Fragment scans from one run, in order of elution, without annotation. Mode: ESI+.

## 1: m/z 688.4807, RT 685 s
strong (>30%): 688.4785
medium (5-30%): 115.1240 266.1404 352.1022 377.2445 391.2637 464.2305 576.3544 577.3546 578.3991 685.4316 685.5162 686.4523 686.5400
weak (<5%): 231.1868 348.1438 446.2120 457.3156 561.3936 635.4622

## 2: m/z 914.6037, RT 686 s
strong (>30%): 914.5989
medium (5-30%): 360.1837 372.1831 400.1759 418.1880 419.1911 854.5768 855.5853 856.5931 857.5959
weak (<5%): 308.1654 315.1819 326.1727 327.1682 332.1863 333.1902 336.1586 344.1850 354.1685 355.1718 361.1832 373.1855 378.1925 382.1654 390.1950 401.1787 446.2477 742.4511 744.4648 794.5533 795.5558 798.5121 802.4802 804.4839 911.6299 912.6437

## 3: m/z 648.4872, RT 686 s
strong (>30%): 648.4846
medium (5-30%): 190.1242 217.1251 245.1208 258.1519 286.1450 287.1466 291.1143 304.1541 332.2232 347.1778 378.2282 406.2226 441.3014 645.4909
weak (<5%): 147.1180 185.0918 188.1085 189.1612 191.1226 235.0561 235.1066 236.1403 276.1614 277.1573 279.0953 297.1014 322.1645 332.1552 350.1595 360.2188 379.2285 407.2195 434.2908 462.2925 490.3559

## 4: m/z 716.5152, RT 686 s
strong (>30%): 335.2205 716.5128
medium (5-30%): 207.1353 208.1069 279.0900 279.1556 322.2120 336.2215 355.1694 366.2477 391.2836 424.2621 431.2573 463.3030 464.3036 515.3985 519.3643 520.3745 547.3463 603.3997 604.3948 633.4384 659.4455 712.3734 712.5496 713.5444 714.4356
weak (<5%): 237.0703 239.0987 248.1376 266.0790 280.0850 354.1571 499.3575 561.3996 714.5302

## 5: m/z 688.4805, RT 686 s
strong (>30%): 576.3546 688.4780
medium (5-30%): 250.1687 258.1808 311.1570 323.2909 409.2867 446.2162 464.2268 465.2317 577.3575 657.5903 685.3625 685.4351 685.5149 686.4517
weak (<5%): 117.0861 279.1317 352.1003 579.4208 679.4894

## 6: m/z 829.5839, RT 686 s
strong (>30%): 829.5755
medium (5-30%): 267.1377 273.1101 284.1631 295.1193 302.1716 310.1424 313.1261 314.1285 328.1534 332.1415 334.1599 337.1328 346.1663 372.1757 374.1611 375.1595 392.1664 601.3516 656.4081 657.4229 662.4297 712.4832 713.4765 714.5294 716.4393 717.4355 752.5815 768.5427 769.5436 770.5581 773.5201 802.5801 825.5997 826.5370 827.6011

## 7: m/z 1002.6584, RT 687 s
strong (>30%): 1000.6390 1002.6558
medium (5-30%): 322.1805 327.1184 329.1731 330.2228 340.1881 347.1470 352.1879 358.1979 370.2028 380.1953 386.1985 398.1969 399.1906 403.1845 404.2079 422.2191 426.1880 444.2031 464.2256 500.2516 830.5534 865.5027 881.6043 940.6086 941.6397 942.6340 943.6259 998.6761 998.8138 999.6626
weak (<5%): 384.1864 407.1769 504.2236 944.6307

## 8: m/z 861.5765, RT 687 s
strong (>30%): 801.5500 858.6035 861.5706
medium (5-30%): 158.0003 275.1045 333.1637 402.1938 451.1982 478.3116 577.2918 583.2556 598.8941 637.3229 644.4645 689.4254 690.4338 731.4361 748.4876 749.4462 750.4567 759.4754 793.5208 800.5450 803.5458 805.5082 859.6107
weak (<5%): 146.1177

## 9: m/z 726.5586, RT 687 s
strong (>30%): 207.1015 211.0624 261.0760 279.0859 353.1588 539.3611 616.3877 618.3984 619.3995 651.4847 666.5312 667.5377 726.5604
medium (5-30%): 189.0913 200.0901 217.0836 228.0880 233.0845 235.0991 246.1473 251.0896 297.0966 308.1529 340.2123 392.1984 409.2230 466.2766 504.2555 506.2781 512.3579 596.4169 652.4880 668.5495 673.4521 674.4559 711.4984

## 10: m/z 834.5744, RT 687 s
strong (>30%): 830.5803 831.5794 832.5854 834.5684
medium (5-30%): 161.0850 251.1307 255.1854 259.0940 264.1229 273.1124 288.1666 295.1130 306.1691 323.2023 332.1826 334.1647 335.1776 382.1778 464.2281 547.2922 580.4340 581.4186 587.4167 602.3916 640.4482 658.4290 714.5364 718.4501 752.5502 771.5536 772.5211 774.5427 775.5485 775.5651 811.6113 812.6288

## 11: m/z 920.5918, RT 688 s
strong (>30%): 916.6106 917.6157 920.5892
medium (5-30%): 275.1290 285.1141 321.1337 332.1853 333.1898 360.1840 361.1836 378.1906 379.1984 381.1551 401.1823 745.4742 856.5829 857.5938 858.5970 859.5466 861.5829 918.6186
weak (<5%): 245.1132 286.1829 363.1487 804.5002 860.5447

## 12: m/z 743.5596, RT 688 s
strong (>30%): 228.0866 688.5131 709.3870 716.5464 743.5580
medium (5-30%): 182.0834 190.1200 195.0027 211.0608 223.0921 295.0783 312.2229 330.1519 340.2106 385.1656 423.2066 424.2666 424.3478 452.3422 464.2541 470.3440 473.3016 475.3065 502.2901 506.3442 532.3804 551.5068 554.4054 576.3881 632.4006 635.4451 636.4113 637.4136 673.4668 689.5256 717.5376

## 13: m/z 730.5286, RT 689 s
strong (>30%): 279.0871 673.4674 730.5239
medium (5-30%): 187.0759 189.0911 205.0863 207.1027 217.0854 233.0811 235.0978 237.0769 251.0930 261.0755 280.0908 289.1428 297.0975 353.1599 361.2346 449.2174 561.3414 562.3414 616.3843 617.4003 618.4022 621.3604 674.4692 728.5071
weak (<5%): 193.0870 215.0725 239.0912 293.1757 298.1040 505.2759 619.4025 622.3617

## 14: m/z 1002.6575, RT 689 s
strong (>30%): 1000.6364 1002.6511
medium (5-30%): 169.0074 347.1476 358.2057 360.2218 380.1863 386.1973 398.1993 399.1934 402.1920 404.2073 405.2156 407.1743 426.1906 427.2036 444.2027 445.2074 464.2326 518.2666 519.2817 553.4034 767.4943 770.4810 882.5956 919.6417 940.6133 941.6508 942.6298 947.6037 998.6766 999.6671 1000.2466
weak (<5%): 423.2299 442.2517 534.3304

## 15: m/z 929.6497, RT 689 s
strong (>30%): 929.6471
medium (5-30%): 344.1909 349.1734 354.1689 451.2533 461.3022 462.2965 636.2532 735.5192 757.4896 758.4970 761.5279 809.6052 847.6487 848.6562 869.6234 870.6286 871.6284 926.6770
weak (<5%): 321.1793 341.1071 372.1856 391.1856 479.3164 563.3619 564.3605 653.4748 687.4990 733.4795 736.5156 817.4921 868.5932 925.6339 926.5015 926.6143 927.6108

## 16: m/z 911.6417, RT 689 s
strong (>30%): 314.1780 332.1868 360.1801 378.1945 400.1735 572.3985 854.5784 855.5912 856.5909 909.6249 911.6346
medium (5-30%): 286.1808 296.1689 336.1614 342.1718 354.1735 358.1670 372.1761 376.1732 379.2000 382.1666 388.2424 396.1983 415.2247 418.1888 419.1890 433.2324 474.2428 477.3187 573.3947 739.4788 742.4512 744.4727 794.5541 796.5656 857.6050

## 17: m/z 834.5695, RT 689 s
strong (>30%): 830.5735 831.5798 832.5815
medium (5-30%): 122.0976 249.1102 260.1619 277.1108 288.1625 289.1599 295.1175 306.1718 334.1653 335.1708 547.3027 658.4226 659.4295 718.4520 723.4480 770.5582 771.5610 773.5219 774.5332
weak (<5%): 203.1118 296.1220 336.1600 337.1282 346.1639 539.3561 661.3858 811.6082

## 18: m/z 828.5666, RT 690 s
strong (>30%): 828.5605
medium (5-30%): 295.1172 306.1681 334.1643 374.1602 656.4129 768.5406 769.5410 770.5510 771.5574
weak (<5%): 249.1147 260.1648 277.1068 288.1578 300.1609 302.1743 310.1423 316.1563 328.1543 335.1695 346.1649 350.1609 356.1471 375.1639 445.2559 546.2973 575.3560 657.4176 658.4214 659.4294 716.4332 717.4427 718.4530 719.4523 825.5978 826.6093

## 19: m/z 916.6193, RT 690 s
strong (>30%): 914.5965 916.6138
medium (5-30%): 321.1308 342.1696 360.1810 378.1917 418.1843 854.5737 855.5913 856.5868 857.5974
weak (<5%): 303.1259 314.1756 315.1727 326.1748 332.1848 354.1677 358.1619 361.1867 372.1785 379.1996 400.1763 575.3491 744.4653 794.5561 796.5627 797.5821 804.4803 860.5614 912.6510 913.6523

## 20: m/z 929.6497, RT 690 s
strong (>30%): 929.6440
medium (5-30%): 367.1857 451.2434 847.6403 869.6199 870.6251 871.6277
weak (<5%): 160.1092 303.1705 332.1453 349.1707 350.1532 351.1989 409.1957 452.2441 461.2973 479.3120 494.3153 521.3237 563.3824 564.3644 564.4570 623.3939 656.4000 675.4913 676.4916 687.4739 697.4653 734.4796 735.5128 757.4803 810.5869 818.5102 872.5842 925.6642 926.6307

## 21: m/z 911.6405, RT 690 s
strong (>30%): 378.1923 854.5718 856.5890 911.6353
medium (5-30%): 235.1643 286.1805 296.1624 314.1734 316.1898 332.1884 341.2237 342.1701 354.1699 358.1670 360.1803 361.1878 372.1819 373.1825 376.1791 390.1942 400.1790 418.1839 419.1930 474.2454 477.3126 572.3907 573.3915 743.4493 744.4568 747.5145 796.5647 802.4683 855.5767 857.5879 908.5922 909.6246

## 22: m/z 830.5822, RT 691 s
strong (>30%): 828.5580 830.5724
medium (5-30%): 249.1128 277.1069 288.1586 295.1178 306.1707 334.1643 374.1611 656.4135 658.4258 716.4371 718.4431 768.5383 769.5396 770.5515 771.5549
weak (<5%): 260.1654 296.1213 302.1744 328.1534 335.1674 657.4142

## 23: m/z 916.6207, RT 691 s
strong (>30%): 914.5948 916.6088
medium (5-30%): 314.1711 321.1322 332.1854 342.1676 360.1818 378.1901 382.1607 400.1727 854.5723 856.5854 857.5933 912.6349
weak (<5%): 275.1295 303.1251 322.1342 326.1678 354.1668 358.1638 361.1827 372.1806 376.1747 379.1976 572.3188 619.4313 744.4644 745.4635 796.5715 804.4894 805.4849 855.5956 858.5878 859.5430 860.5745 913.6238

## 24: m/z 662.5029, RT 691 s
strong (>30%): 662.4950
medium (5-30%): 336.1791 337.1608 420.3080 438.2427 550.3729 551.3683
weak (<5%): 109.0681 147.1167 206.0411 224.0501 225.0383 277.1802 308.1812 313.1697 326.1328 338.1576 420.2336 421.2401 421.3082 439.2435 448.2989 450.2943 464.0011 466.3109 478.3098 518.9191 553.3877 554.3932 555.4033 599.4384 637.6661 659.4508 659.5538 660.4771

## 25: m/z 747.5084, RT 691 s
strong (>30%): 709.3794 710.3828
medium (5-30%): 711.3773 747.4995

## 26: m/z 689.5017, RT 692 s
strong (>30%): 689.4966
medium (5-30%): 68.9634 281.0533 371.1032 372.1007 463.2267 465.2518 479.3294 577.3727 578.3760 579.3705 687.7885
weak (<5%): 161.1069 207.0354 266.9919 267.8386 285.0121 300.0634 315.1358 355.0737 360.0348 373.0843 429.0791 460.7979 466.2422 513.3076 519.9162 686.5399 687.1675 687.4824

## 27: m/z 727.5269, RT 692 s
strong (>30%): 279.0849 294.1329 391.2801 477.3177 727.5169
medium (5-30%): 233.0783 239.0923 243.0621 248.1285 261.0779 276.1230 279.1564 280.0972 295.1358 297.0938 312.1464 335.1508 353.1618 409.2213 417.2941 465.2823 478.3230 515.3779 537.4109 539.3538 558.3741 615.3937 618.3945 619.4081 651.4859 652.4885 670.4986 685.4369 723.5213 724.4907 725.5603

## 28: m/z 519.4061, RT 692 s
strong (>30%): 519.3998
medium (5-30%): 237.1448
weak (<5%): 238.1519 267.0970 456.3432 477.3524 517.3026 517.3729 517.4272 517.5276

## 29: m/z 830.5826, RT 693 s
strong (>30%): 828.5564 830.5741
medium (5-30%): 249.1103 277.1080 288.1595 295.1174 306.1698 334.1651 352.1757 374.1591 656.4122 658.4236 718.4478 768.5348 769.5392 770.5519 771.5546
weak (<5%): 242.1531 260.1644 270.1481 316.1539 328.1534 330.1694 332.1497 335.1678 337.1262 375.1591 544.2846 546.3038 598.4037 657.4158 659.4286 710.5266 716.4365 717.4384 773.5095

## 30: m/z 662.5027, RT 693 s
strong (>30%): 662.4955
medium (5-30%): 337.1617 420.3067 438.2447 550.3718 551.3716
weak (<5%): 146.9045 163.1428 177.1199 206.0424 224.0549 225.0325 231.1684 289.1863 290.1702 308.1859 309.1850 319.1908 324.2239 326.1153 336.1744 337.2548 338.1587 349.8687 354.1928 421.2419 421.3169 422.3076 434.3236 439.2538 448.3033 449.3194 467.3095 659.4539 659.5007 660.4481

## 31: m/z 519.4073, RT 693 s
strong (>30%): 519.4020
medium (5-30%): 237.1456
weak (<5%): 238.1406 238.1634 477.3486 506.1860 517.3715 517.4646

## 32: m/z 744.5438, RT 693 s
strong (>30%): 709.3776 742.5215 744.5351
medium (5-30%): 251.0911 521.2849 630.3920 631.3983 632.4115 633.4164 687.4792 693.3425
weak (<5%): 122.0956 156.9761 195.0034 207.1366 223.1001 234.1470 263.1410 269.1070 280.1511 290.1375 306.1365 308.1479 408.1531 460.2635 520.2811 548.4163 556.3179 572.3867 575.3552 576.3930 635.3865 682.4952 684.5164 688.4767 742.4193

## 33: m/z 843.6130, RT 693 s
strong (>30%): 783.5833 843.6017
medium (5-30%): 193.1321 217.1042 277.1536 323.1613 341.1670 537.3542 649.4736 671.4601 672.4573 761.6016 762.6072 784.5961 785.5883
weak (<5%): 221.1468 260.1212 277.1222 295.1653 305.1058 315.0753 324.1693 330.2373 342.1703 351.1081 392.2409 407.2845 435.2834 547.3945 559.3511 601.4175 617.5114 618.5113 763.5917 786.5879 840.5776

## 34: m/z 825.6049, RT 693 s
strong (>30%): 288.1589 306.1699 332.1490 333.1516 334.1634 352.1747 374.1559 486.3515 656.4072 658.4294 716.4335 768.5330 769.5410 770.5563 822.5356 825.5955
medium (5-30%): 270.1492 279.1578 284.1572 286.1446 302.1742 304.1546 316.1532 328.1536 346.1646 350.1604 392.1708 400.2455 477.3151 575.3530 598.4080 710.5319 717.4376 718.4442 771.5457 823.5751

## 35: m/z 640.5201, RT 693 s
strong (>30%): 181.0502 207.0639 235.0588 253.0686 309.1303 383.2054
medium (5-30%): 139.0388 153.0528 156.0658 161.0603 163.0768 179.0705 181.0858 182.0514 184.0623 202.0693 208.0674 209.0838 210.0884 254.0726 263.1296 271.0770 272.1980 288.3038 310.1353 327.1421 384.2074 426.3220 439.2682 468.2819 495.3287 496.3300 510.3841 551.3842 625.4545 640.5134

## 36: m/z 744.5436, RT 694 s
strong (>30%): 742.5218 744.5361
medium (5-30%): 205.0865 251.0919 460.2656 520.2885 630.3956 631.4001 632.4115 633.4130 684.5186 709.3820
weak (<5%): 122.0943 207.1386 233.0812 234.1487 252.0902 269.0992 290.1383 308.1525 309.1516 406.1457 459.2526 518.2728 572.3905 635.3743 687.4734

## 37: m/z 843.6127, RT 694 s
strong (>30%): 843.6043
medium (5-30%): 217.1009 277.1537 306.1372 323.1560 324.1658 341.1696 407.2879 408.2993 537.3514 627.4642 649.4764 671.4537 783.5829 784.5847 785.5860
weak (<5%): 193.1345 215.1285 295.1609 351.1045 407.2193 425.2394 436.2819 447.2256 497.3406 519.4173 575.4188 589.4165 594.4318 648.4471 732.4822 761.6115 773.3760 782.5600 786.5955 839.6497

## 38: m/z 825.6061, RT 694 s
strong (>30%): 306.1703 334.1641 658.4257 768.5412 770.5542 825.5945
medium (5-30%): 203.1044 207.1336 242.1565 260.1655 286.1436 288.1584 302.1743 304.1523 316.1541 332.1484 346.1641 350.1602 352.1767 374.1586 477.3093 486.2847 544.2893 573.3381 598.4031 656.4083 657.4152 659.4317 710.5306 713.4712 716.4362 718.4502 719.4391 769.5399 771.5569 822.6012

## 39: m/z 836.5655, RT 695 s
strong (>30%): 295.1179 832.5787 833.5365 834.5616 836.5564
medium (5-30%): 147.0445 161.0616 203.1070 231.1020 249.1115 259.0980 261.1124 277.1068 278.1085 279.1180 296.1245 335.1685 337.1281 339.1497 356.1659 425.1772 468.2939 546.2905 580.4193 601.3729 662.3908 692.5455 693.5435 752.5680 753.5754 771.5463 772.5742 773.5008 773.5522 775.5273
weak (<5%): 287.0811

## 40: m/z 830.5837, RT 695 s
strong (>30%): 830.5732
medium (5-30%): 277.1066 288.1578 295.1164 334.1644 658.4241 770.5513 771.5570 828.5606
weak (<5%): 242.1524 259.0977 260.1639 270.1470 278.1128 306.1697 316.1526 332.1458 335.1657 350.1649 352.1737 374.1593 486.2810 546.2996 598.4022 599.4090 656.4125 659.4284 661.3845 710.5297 711.5319 718.4460 719.4436 752.5688 768.5294 769.5413 772.5572

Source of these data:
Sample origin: Cyanobacteria
Mass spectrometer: maXis
Preparation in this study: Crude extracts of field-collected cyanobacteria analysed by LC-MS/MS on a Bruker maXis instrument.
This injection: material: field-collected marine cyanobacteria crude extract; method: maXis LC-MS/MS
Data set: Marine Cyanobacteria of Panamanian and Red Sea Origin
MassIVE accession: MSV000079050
